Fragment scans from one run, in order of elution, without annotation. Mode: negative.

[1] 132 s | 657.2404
171.0565 25
192.0483 100
267.1670 25
281.2477 75
289.1112 50
311.0683 25
323.1307 50
375.2302 50
506.3148 100
516.1765 50
657.2310 75

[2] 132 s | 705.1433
78.9571 12
146.9759 12
171.0565 12
192.0502 100
228.1992 12
253.2176 12
254.2091 23
255.2160 12
255.2250 23
277.0220 12
289.0969 35
289.1088 12
333.0849 12
687.4405 23

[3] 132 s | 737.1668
59.0131 14
61.9857 14
192.0463 58
287.1364 43
289.0945 43
303.2227 29
365.1194 43
596.1176 29
663.4632 43
663.4921 29
685.5297 29
687.4957 29
687.5252 100
737.1716 43

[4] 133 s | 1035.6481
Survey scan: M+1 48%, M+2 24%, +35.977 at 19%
73.9995 25
192.0483 50
289.1017 50
333.0977 75
687.5326 100
687.5547 50
737.1525 25
737.4769 50
737.4921 25
737.5264 25

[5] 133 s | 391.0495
61.9867 4
71.9898 7
74.0055 93
137.0707 4
140.0528 4
158.0627 11
171.0546 7
171.0619 4
171.0895 4
192.0501 100
211.1191 4
249.9989 4
255.1126 7
289.1038 7

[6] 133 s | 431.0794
59.0185 50
74.0091 50
171.0564 25
192.0501 100

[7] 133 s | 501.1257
74.0067 36
171.0637 18
192.0520 100
193.0425 9
249.9989 9
297.1314 9
304.2216 9
304.2314 9
391.0133 9
391.0439 9
443.0785 9

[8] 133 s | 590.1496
192.0501 33
206.0700 11
234.0499 11
255.1126 11
281.2521 100
287.1266 11
289.0895 11
506.2606 11
506.3112 11
590.1490 11

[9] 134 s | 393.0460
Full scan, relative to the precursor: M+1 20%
59.0152 11
61.9834 2
71.9934 2
74.0055 35
76.0036 11
99.0073 2
111.0571 2
128.0543 2
158.0521 2
171.0564 7
192.0501 100
194.0434 13
255.1058 4
349.3158 11

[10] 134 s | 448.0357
61.9878 42
74.0091 27
114.0444 27
114.9375 27
158.0822 27
169.0956 42
170.1021 55
174.0595 42
175.0546 27
192.0520 55
255.1171 27
255.2315 27
287.1361 42
288.1394 100

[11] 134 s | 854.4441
61.9890 48
94.9271 36
94.9805 60
192.0442 48
289.0990 24
327.2353 24
333.0743 24
673.4932 24
744.5333 24
744.5525 24
772.5078 48
772.5195 24
780.5701 100
802.5659 36

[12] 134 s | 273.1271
61.9879 100
74.0225 50
91.0548 50
108.9909 50
144.0049 50

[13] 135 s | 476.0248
61.9901 75
74.0044 25
87.0086 25
119.9503 100
159.0343 25
192.0016 25
192.0133 25
192.0484 100
255.2341 50
283.2591 50
287.1341 75
287.1484 50
288.1422 50
289.1018 75

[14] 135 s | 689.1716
78.9572 5
192.0484 100
227.2027 8
253.2133 14
254.2025 5
281.2549 21
289.1042 49
333.0979 8
355.0622 5
452.2925 5
506.2929 5
506.3182 5
548.1173 65
689.1624 86

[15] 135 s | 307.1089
42.0010 100
59.0142 52
74.0285 100
96.9628 100
109.0393 52
115.0205 52
129.0581 100
135.0352 100
135.0744 52
137.0741 100
141.0208 52
143.1042 52
163.1181 100
172.1076 52

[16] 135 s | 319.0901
61.9912 100
116.9241 8
137.0758 4
147.0476 4
149.0119 4
151.0635 8
154.9481 4
165.0494 4
171.1393 8
176.9674 4
187.0592 4
191.0488 4

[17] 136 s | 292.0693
124.0536 100

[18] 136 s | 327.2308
59.0152 100
210.0548 50
211.1273 50

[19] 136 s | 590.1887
74.0043 12
171.0564 12
192.0443 100
193.0484 12
281.2498 62
282.2357 12
289.0824 12
289.1134 25
333.0847 12
365.3313 12
377.0504 12
506.3302 71
507.3235 12
580.3117 12

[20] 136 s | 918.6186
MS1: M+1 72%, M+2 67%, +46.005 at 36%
87.0046 6
327.2201 18
327.2328 6
472.1140 6
800.5649 100
800.5967 29
801.5711 18
844.5359 18
844.5849 64
845.5816 18
874.4835 12
874.5375 12
874.5667 12
874.5957 18

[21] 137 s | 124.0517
61.9867 100

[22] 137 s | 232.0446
59.0109 100
61.9867 100
189.0398 100

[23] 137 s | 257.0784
41.9991 75
83.0492 25
87.0098 25
94.9846 25
96.0420 25
124.0552 100
125.0541 50
135.0057 25
192.9742 25
203.8291 25
213.0447 25

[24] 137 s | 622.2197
158.0257 20
255.2383 60
283.2611 60
287.1409 100
287.1719 40
365.1138 60
480.3071 40

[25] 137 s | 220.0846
61.9912 50
148.0630 100
205.1152 50

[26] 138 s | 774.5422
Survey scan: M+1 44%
253.2153 2
281.2382 2
283.2423 9
301.2147 2
303.2300 2
327.2305 40
328.2327 7
329.2416 5
464.3185 8
700.5218 8
700.5516 3
750.5424 5
754.5551 14
774.5327 100

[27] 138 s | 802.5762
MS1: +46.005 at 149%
281.2429 9
303.2227 9
303.2422 9
327.2305 28
329.2518 12
464.3125 9
702.5092 9
702.5427 15
728.5594 72
729.5762 9
752.5493 12
774.5014 12
774.5327 27
776.5558 100

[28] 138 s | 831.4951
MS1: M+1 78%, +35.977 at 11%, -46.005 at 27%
281.2429 27
327.2330 27
728.5481 90
729.5611 20
746.5020 27
757.5533 42
757.5687 33
771.5635 20
774.5483 20
776.5323 40
776.5675 48
802.4908 33
802.5704 100
802.5943 49

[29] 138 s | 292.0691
124.0521 100

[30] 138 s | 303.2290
74.0225 50
100.0025 50
124.0552 100

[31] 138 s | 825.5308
61.9868 3
281.2382 3
301.2171 3
303.2275 17
303.2496 3
304.2267 7
750.5424 46
751.5436 100
751.5744 41
752.5378 17
752.5571 10
774.5366 10
775.5419 10
825.5217 10

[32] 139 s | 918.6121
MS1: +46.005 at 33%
87.0060 9
281.2452 9
327.2254 9
816.5714 56
817.5474 18
818.5682 100
819.5695 18
844.5690 36
844.5894 27
890.6261 18
892.5099 18
892.5645 50
892.6359 18
918.6198 18

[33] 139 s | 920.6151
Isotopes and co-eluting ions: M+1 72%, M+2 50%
61.9857 16
141.0090 16
281.2476 16
327.2305 16
748.4958 16
816.5674 46
818.5320 46
818.5642 62
822.5490 16
844.5609 31
844.5854 16
846.5916 100
892.5939 46
920.6055 46

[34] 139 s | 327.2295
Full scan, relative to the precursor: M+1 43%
59.0142 100
59.0175 50
173.0176 50
211.1398 50

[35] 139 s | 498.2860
171.1007 100
468.2693 100

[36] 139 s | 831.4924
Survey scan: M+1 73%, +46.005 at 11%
61.9935 8
281.2477 8
303.2301 8
746.5216 12
752.5459 92
757.5730 100
757.6194 12
771.5522 12
776.5444 21
776.5757 17
788.4857 12
788.5331 21
826.5439 12
826.5924 17

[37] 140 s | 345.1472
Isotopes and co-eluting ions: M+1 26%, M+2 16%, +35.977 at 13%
74.0224 100
74.0297 100
87.0059 100
166.1251 100
166.1595 100
218.1096 100
222.1080 100
235.1283 100
235.1412 100

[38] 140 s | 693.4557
59.0109 16
281.2452 78
281.2640 16
391.2191 16
506.3304 100
507.3174 16
693.4622 16

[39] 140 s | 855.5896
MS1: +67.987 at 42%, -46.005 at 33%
61.9868 19
87.0059 19
764.4878 29
764.5189 72
764.5383 19
770.5489 19
773.4966 19
773.5239 38
778.5500 96
778.5735 100
781.5718 47
852.5423 29
852.6161 29
855.5811 38

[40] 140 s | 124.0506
79.9616 100

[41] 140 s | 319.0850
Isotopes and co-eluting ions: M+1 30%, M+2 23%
61.9901 100
213.0366 9

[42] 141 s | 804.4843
279.2270 8
281.2452 10
327.2304 13
722.5073 10
726.5354 32
730.5366 100
731.5853 8
744.5413 17
746.4903 8
754.5472 8
766.5211 10
766.5327 8
800.5175 10
800.5493 10

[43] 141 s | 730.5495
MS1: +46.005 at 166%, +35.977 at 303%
241.2197 7
253.2177 28
255.2318 29
267.2337 35
279.2389 5
281.2501 100
282.2548 12
283.2543 5
446.2969 5
464.3157 5
465.3093 5
722.5116 7
726.5018 7
728.5522 96

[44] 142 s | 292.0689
124.0522 100

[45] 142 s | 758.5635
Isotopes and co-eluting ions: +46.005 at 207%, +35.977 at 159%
59.0164 5
255.2296 7
257.2201 5
257.2336 9
267.2314 5
281.2501 29
282.2548 7
301.2075 54
302.2204 7
436.2847 7
494.3246 7
720.4923 100
721.4959 13
758.5594 89

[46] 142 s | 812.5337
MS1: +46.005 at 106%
281.2430 21
282.2454 21
283.2496 21
303.2325 31
327.2331 21
712.4848 21
720.4885 31
738.5115 58
758.5092 21
758.5363 31
758.5634 62
786.4667 52
786.5180 100
786.5613 31

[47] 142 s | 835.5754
61.9879 8
267.2291 8
738.5001 12
748.4769 8
748.4923 8
748.5154 17
756.5561 100
757.5381 8
757.5807 8
762.4888 12
770.5221 12
770.5572 21
830.5682 21
831.4716 21

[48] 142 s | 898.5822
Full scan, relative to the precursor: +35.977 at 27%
141.0175 5
281.2501 8
768.5497 3
770.5650 100
771.5795 5
785.5095 3
844.5286 3
844.5816 9

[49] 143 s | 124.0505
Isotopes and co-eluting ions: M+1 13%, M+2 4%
61.9857 100

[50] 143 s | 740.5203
251.2004 4
253.2221 14
255.2273 6
255.2408 7
277.2162 4
279.2295 20
281.2430 22
305.2448 6
436.2700 4
480.3168 4
700.5109 48
701.4968 6
701.5191 4
740.5137 100

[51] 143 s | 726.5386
253.2154 38
254.2204 2
255.2318 19
279.2271 5
281.2430 35
462.2953 2
480.3076 3
716.5112 100
717.5195 10
726.5320 57

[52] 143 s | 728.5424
253.2177 19
255.2385 9
267.2337 8
279.2365 18
281.2430 56
282.2359 4
283.2472 2
462.2983 2
464.3096 5
480.3076 4
716.5112 28
717.5496 5
726.5320 61
728.5370 100

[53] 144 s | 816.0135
253.2174 5
255.2338 3
279.2316 4
281.2498 4
730.5440 12
742.5334 100

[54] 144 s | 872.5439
87.0072 5
115.0415 2
141.0190 18
253.2130 3
279.2269 4
281.2474 4
730.5327 2
742.5372 100
757.4987 3
770.5604 2
790.5300 3
798.5783 10
816.5629 8
872.5566 8

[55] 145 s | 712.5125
227.1961 6
251.1957 6
253.2197 45
255.2271 9
267.2311 12
277.2159 6
277.2253 6
279.2222 6
279.2363 9
281.2498 12
698.5146 15
702.5311 100
703.5446 9
712.5067 38

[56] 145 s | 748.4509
227.2024 13
301.2242 13
303.2321 21
327.2276 13
327.2428 8
328.2298 13
329.2438 100
418.2569 13
418.2741 13
436.2782 17
436.2899 8
444.2889 8
674.5144 87
688.4753 8

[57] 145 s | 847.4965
61.9900 4
253.2173 7
255.2337 3
327.2352 2
716.5176 100
717.5298 7
773.5780 7
790.5257 14
791.5571 3

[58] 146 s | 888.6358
129.0579 30
156.9851 8
156.9975 17
716.5252 100
717.5148 13
744.5484 17
744.5790 13
773.5624 42
773.5975 21
790.5415 13
847.4700 24
847.5109 17
847.5477 21
847.5967 21

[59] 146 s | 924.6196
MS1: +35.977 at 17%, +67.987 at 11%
129.0531 8
141.0173 17
147.0473 25
165.0599 100
179.0349 25
716.5139 17
730.5209 17
744.5522 25
790.5296 17
790.5573 25
888.5632 42
888.5883 25
888.6135 34
888.6595 17

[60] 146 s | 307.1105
74.0236 100

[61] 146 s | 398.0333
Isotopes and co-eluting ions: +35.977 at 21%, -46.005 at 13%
352.0338 100

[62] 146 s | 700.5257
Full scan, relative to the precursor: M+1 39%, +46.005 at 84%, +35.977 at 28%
140.0112 1
253.2173 23
254.2178 1
255.2314 9
256.2314 1
267.2333 2
279.2220 1
281.2473 43
282.2450 3
418.2741 2
436.2723 3
436.2987 2
672.4833 15
700.5173 100

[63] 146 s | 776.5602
59.0174 2
227.2002 2
241.2150 4
253.2173 14
255.2292 2
267.2379 4
269.2470 2
327.2301 3
357.2733 2
702.5270 100
703.4808 3
703.5479 7
716.5289 13
717.5110 3

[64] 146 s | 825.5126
61.9911 5
253.2128 5
327.2301 5
702.5383 100
703.4995 11
703.5479 11
703.5740 8
716.5101 16
716.5440 11
743.5442 18
751.5274 11
773.5897 8
776.5550 32
776.6059 11

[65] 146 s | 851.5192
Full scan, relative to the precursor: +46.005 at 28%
119.9440 60
689.4933 40
702.4824 40
702.5532 40
743.5250 40
743.5557 40
766.5165 40
766.5438 40
777.5381 60
777.5656 80
825.4805 100
825.4967 80
825.5491 60
826.4821 60

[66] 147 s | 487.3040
487.2918 100

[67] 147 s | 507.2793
192.0364 25
279.2268 50
281.2520 100
282.2191 25
282.2497 75
286.7980 25

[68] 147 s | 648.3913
171.0968 50
253.2263 50
255.2360 100
281.2403 100
617.4061 50
632.3621 50
632.4081 50
632.4293 50

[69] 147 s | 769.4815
192.0461 5
227.1982 14
253.2129 47
254.2156 7
255.2292 11
279.2362 11
280.2444 5
281.2497 24
306.2566 7
452.2948 7
688.4865 100
688.5529 9
689.4823 7
717.5148 9

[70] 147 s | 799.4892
61.9900 14
253.2173 14
255.2360 14
281.2426 14
688.4902 14
688.5123 21
700.5212 21
700.5435 14
714.5032 14
717.5073 21
717.5449 21
732.5770 14
782.5654 21
799.4836 100

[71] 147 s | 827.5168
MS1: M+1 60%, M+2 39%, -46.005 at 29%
61.9834 3
281.2356 7
714.5107 7
717.5035 7
742.5369 10
745.5649 7
753.5319 7
782.4711 7
799.4121 7
799.4598 22
799.5591 10
799.5948 7
800.4811 7
827.5085 100

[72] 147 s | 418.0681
61.9900 19
71.9898 4
74.0091 40
158.0609 4
171.0619 11
192.0481 100
193.0600 7
277.0287 11
289.0918 4
289.1061 7

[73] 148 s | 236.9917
59.0152 80
71.0096 20
75.0146 100

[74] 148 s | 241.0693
42.0000 50
59.0120 100
61.9900 100
87.0059 50
157.1190 50

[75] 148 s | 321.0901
59.0098 100

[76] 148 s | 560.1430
61.9867 50
74.0091 50
192.0461 100
192.0539 100

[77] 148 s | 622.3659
192.0481 50
622.3633 100

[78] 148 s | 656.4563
622.3774 100

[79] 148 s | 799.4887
61.9878 9
192.0481 4
227.1982 18
236.0318 4
255.2247 4
301.2193 9
662.4639 100
663.4770 18
689.4786 9
714.4881 9
714.5144 9
717.5261 13
736.4881 18
736.5110 22

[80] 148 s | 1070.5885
281.2426 7
365.1217 7
662.4712 38
663.4878 14
714.5219 28
717.4960 14
717.5336 21
736.4652 14
736.4919 14
736.5110 14
799.4637 100
799.4955 41
800.4931 14
1070.5856 28

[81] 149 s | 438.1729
61.9889 100
174.0557 100
353.0364 100

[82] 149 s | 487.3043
74.0055 100

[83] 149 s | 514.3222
61.9867 100
192.0461 50
197.0338 25

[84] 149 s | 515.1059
61.9889 50
192.0520 100
193.0464 25

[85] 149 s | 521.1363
61.9912 20
192.0500 100
436.2695 20

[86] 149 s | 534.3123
192.0481 100
281.2520 100
309.2763 33

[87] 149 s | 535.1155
174.0557 50
179.0293 100
192.0520 100
192.0636 50
201.0123 50
281.2379 50
282.2497 50
535.1179 50

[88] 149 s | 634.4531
146.9656 15
171.1005 100
192.0422 15
199.1678 15
227.1876 15
255.2315 30
281.2615 15
283.2563 15
535.1179 15

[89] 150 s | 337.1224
59.0141 50
85.0264 50
223.1814 100

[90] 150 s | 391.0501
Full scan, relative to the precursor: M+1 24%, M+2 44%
71.9886 6
74.0067 53
92.9280 6
158.0645 6
171.0472 6
192.0481 100
223.1814 6
250.0056 13
289.0871 6

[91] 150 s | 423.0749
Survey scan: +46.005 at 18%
61.9889 16
74.0103 16
90.9408 16
148.0253 16
169.1011 32
171.0564 16
192.0325 32
192.0500 100
255.1058 16
287.1313 32
287.1504 32

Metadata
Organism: Homo sapiens
Mass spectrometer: ABI Sciex 6600 TripleTOF
Sample: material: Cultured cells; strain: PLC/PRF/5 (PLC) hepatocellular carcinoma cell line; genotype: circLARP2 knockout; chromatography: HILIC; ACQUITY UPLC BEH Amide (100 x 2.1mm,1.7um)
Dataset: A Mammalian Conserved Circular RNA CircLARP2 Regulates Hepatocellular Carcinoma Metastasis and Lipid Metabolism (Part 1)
